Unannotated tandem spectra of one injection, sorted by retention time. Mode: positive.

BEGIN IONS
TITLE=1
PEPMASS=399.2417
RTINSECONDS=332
283.248 100
98.949 30
124.970 28
199.051 18
95.049 16
84.931 16
149.034 16
322.321 15
294.298 15
184.053 14
110.032 14
338.180 14
339.201 14
118.060 12
211.124 12
271.147 12
109.071 12
156.022 12
147.091 12
165.817 12
296.281 12
98.040 11
129.058 11
144.070 11
142.986 11
217.102 11
355.176 11
171.089 10
END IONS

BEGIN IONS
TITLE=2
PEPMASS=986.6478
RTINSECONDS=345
482.317 100
341.292 35
504.299 30
464.303 29
483.319 23
421.261 12
342.295 11
505.301 10
465.308 6
461.255 4
212.096 3
216.043 3
484.318 3
292.092 3
506.305 3
462.259 3
464.140 3
528.835 3
983.603 3
221.072 3
527.338 3
336.905 3
141.999 2
154.985 2
463.926 2
504.392 2
202.068 2
340.939 2
END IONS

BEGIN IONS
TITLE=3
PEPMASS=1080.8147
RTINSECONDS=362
782.566 100
783.568 29
780.545 17
723.484 15
784.578 12
768.585 8
781.559 8
536.402 8
557.277 6
543.371 5
146.956 5
781.354 5
424.292 5
713.715 5
782.218 4
553.048 4
446.340 4
586.503 4
725.486 4
366.117 4
558.387 4
556.353 4
465.375 4
774.418 4
564.334 4
723.530 4
278.729 4
661.518 4
END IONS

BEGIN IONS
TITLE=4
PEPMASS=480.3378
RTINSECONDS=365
308.316 100
89.022 34
341.295 32
154.984 31
326.326 31
309.324 22
195.099 22
133.058 21
283.160 19
239.133 15
184.053 13
110.039 12
97.067 12
187.076 12
308.377 12
221.119 12
88.036 12
98.950 11
155.985 11
142.006 11
437.334 11
307.296 11
135.088 10
195.070 10
212.226 10
299.109 10
256.248 10
407.344 10
END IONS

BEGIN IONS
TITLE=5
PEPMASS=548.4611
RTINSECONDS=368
270.261 100
548.462 78
219.153 52
271.268 27
119.052 23
376.382 21
377.386 15
461.259 14
203.135 13
506.413 13
447.333 12
84.043 12
226.231 11
135.049 11
162.855 11
350.040 11
88.006 11
120.056 11
133.035 11
145.027 11
220.158 10
399.200 10
472.322 10
532.357 10
154.983 10
313.242 10
430.774 10
341.288 10
END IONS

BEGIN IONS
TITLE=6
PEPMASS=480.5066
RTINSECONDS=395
480.505 100
256.245 16
107.053 8
284.286 7
332.320 7
441.791 7
93.039 7
109.081 7
140.080 7
435.342 6
105.075 6
163.107 6
82.035 6
273.056 6
286.301 6
382.319 6
113.065 6
309.366 6
115.023 6
461.413 6
139.027 6
226.237 6
307.174 6
322.245 6
366.300 6
464.501 6
115.042 5
150.982 5
END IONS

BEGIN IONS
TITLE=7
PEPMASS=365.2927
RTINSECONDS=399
107.055 100
187.120 100
365.295 93
267.155 89
194.078 86
123.023 83
148.997 80
304.109 80
184.045 74
305.091 69
278.865 68
96.044 62
189.154 62
147.086 60
312.321 58
97.001 56
363.270 53
103.059 49
136.020 47
295.141 46
215.205 44
363.335 42
116.113 40
307.251 40
323.980 38
167.007 37
70.076 36
321.975 36
END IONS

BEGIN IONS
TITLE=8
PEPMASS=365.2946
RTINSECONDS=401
365.293 100
208.179 12
363.300 12
284.296 12
197.189 12
112.016 12
163.117 11
310.136 11
225.069 10
95.972 10
254.087 10
202.060 10
185.042 10
144.054 9
167.118 9
245.995 9
126.027 9
236.213 9
95.052 9
149.002 9
133.166 8
124.039 8
91.020 7
176.053 7
187.119 7
318.127 7
163.058 7
350.330 7
END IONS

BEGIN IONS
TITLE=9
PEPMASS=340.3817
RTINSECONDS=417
340.380 100
147.064 13
296.138 13
174.075 12
215.079 12
105.000 12
149.107 11
335.128 10
214.069 10
237.093 10
253.131 9
213.093 9
324.316 9
163.048 9
237.234 8
198.098 8
236.237 8
81.027 7
91.019 7
319.867 7
325.190 7
338.345 6
218.132 6
280.115 6
278.122 5
300.186 5
338.119 5
338.320 5
END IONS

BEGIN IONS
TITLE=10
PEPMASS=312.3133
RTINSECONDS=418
312.311 100
256.248 37
230.123 18
257.254 18
88.039 18
210.783 13
174.043 12
297.156 12
103.026 11
114.057 11
310.293 11
255.117 11
239.216 10
169.902 10
258.252 10
116.075 10
158.126 9
137.065 9
212.090 9
182.868 8
310.181 8
268.082 7
133.012 7
189.091 7
215.089 7
309.996 7
169.098 7
242.261 6
END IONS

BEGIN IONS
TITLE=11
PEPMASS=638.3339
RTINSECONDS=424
509.181 100
565.243 53
453.115 47
621.307 46
279.100 38
223.033 38
271.191 29
335.162 27
510.184 27
225.055 21
581.389 17
622.308 17
566.242 16
511.191 15
336.165 12
397.048 11
280.102 11
181.061 10
215.122 10
264.105 9
433.148 9
623.304 9
253.052 8
582.400 8
213.144 8
297.110 8
104.079 8
241.048 7
END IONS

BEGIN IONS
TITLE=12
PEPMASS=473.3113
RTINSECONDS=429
361.182 100
305.116 37
249.056 30
361.234 26
327.281 21
417.243 21
326.273 19
312.257 19
471.351 17
86.994 17
268.280 17
283.204 17
135.091 16
305.170 16
252.078 15
307.091 15
126.056 15
270.058 15
136.063 14
116.023 14
385.310 14
101.999 14
333.169 14
320.888 14
351.261 14
346.234 14
306.113 13
351.787 13
END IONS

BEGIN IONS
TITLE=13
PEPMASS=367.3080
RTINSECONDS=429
110.120 100
109.069 88
201.137 88
326.328 88
147.089 86
326.281 85
148.098 82
200.022 79
334.338 78
275.129 75
322.289 74
81.032 71
365.346 70
256.252 68
184.013 66
268.280 64
282.298 62
131.052 60
294.294 60
350.367 60
314.323 56
306.189 55
326.195 53
324.316 49
265.108 48
232.848 41
293.238 40
186.074 37
END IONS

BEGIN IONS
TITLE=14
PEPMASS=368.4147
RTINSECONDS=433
368.415 100
352.346 17
284.279 11
353.345 11
187.953 10
324.307 10
140.077 9
79.019 9
159.092 7
160.084 7
157.137 6
296.310 6
355.038 6
325.319 6
238.234 6
111.049 5
334.350 5
256.256 5
292.949 5
162.977 5
233.000 5
294.325 5
310.297 4
298.893 4
366.392 3
294.806 3
END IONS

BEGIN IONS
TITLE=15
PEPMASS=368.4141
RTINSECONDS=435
368.414 100
352.349 18
133.064 6
107.055 6
222.072 5
352.802 5
95.050 5
258.095 5
350.933 4
365.194 4
107.016 4
318.372 4
110.068 4
82.029 4
163.109 4
230.123 4
310.195 4
324.312 4
162.975 4
183.994 4
348.049 4
175.119 3
197.184 3
231.924 3
191.117 3
298.291 3
366.365 3
249.051 3
END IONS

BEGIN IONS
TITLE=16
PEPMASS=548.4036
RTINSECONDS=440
376.385 100
394.395 42
377.387 26
395.397 19
548.402 16
98.950 8
474.366 7
97.054 6
389.369 5
154.984 5
378.397 4
530.394 4
321.327 4
196.225 4
91.047 4
546.578 4
81.027 4
456.354 4
475.369 4
191.904 4
222.203 4
261.242 4
109.067 4
143.880 4
247.232 4
379.397 4
177.041 3
354.372 3
END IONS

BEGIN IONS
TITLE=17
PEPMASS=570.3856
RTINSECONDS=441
527.339 100
528.342 29
509.329 20
176.970 19
570.382 15
177.971 11
176.037 9
145.970 8
284.275 8
182.028 8
423.225 7
186.055 7
143.823 7
530.516 7
194.988 7
247.172 7
481.405 7
168.014 6
111.047 6
424.211 6
338.017 6
253.169 6
567.622 6
149.029 6
344.148 6
411.347 6
510.331 6
567.436 6
END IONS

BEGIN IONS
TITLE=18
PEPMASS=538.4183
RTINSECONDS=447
104.073 100
184.050 99
538.422 73
536.605 59
124.968 56
87.061 32
104.040 22
86.067 19
137.170 19
225.019 18
261.920 17
52.927 15
228.918 15
270.306 15
490.410 15
240.078 14
284.279 14
249.205 14
266.259 14
299.043 14
424.239 14
185.023 13
536.291 13
200.914 13
203.014 13
383.190 13
401.061 12
536.056 12
END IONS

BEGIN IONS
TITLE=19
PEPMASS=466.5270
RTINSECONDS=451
466.529 100
266.096 9
441.322 8
302.301 8
184.051 8
327.996 7
444.075 7
259.977 7
366.224 7
209.046 7
242.267 7
134.961 7
124.973 7
295.303 6
298.298 6
200.923 6
277.254 6
294.305 6
183.016 6
250.131 6
367.919 6
246.912 5
360.913 5
369.343 5
288.039 5
341.923 5
357.011 5
273.989 5
END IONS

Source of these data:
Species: Homo sapiens
Mass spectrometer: maXis
Sample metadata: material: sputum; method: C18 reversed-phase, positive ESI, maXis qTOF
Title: Cross Sectional CF Sputum Samples
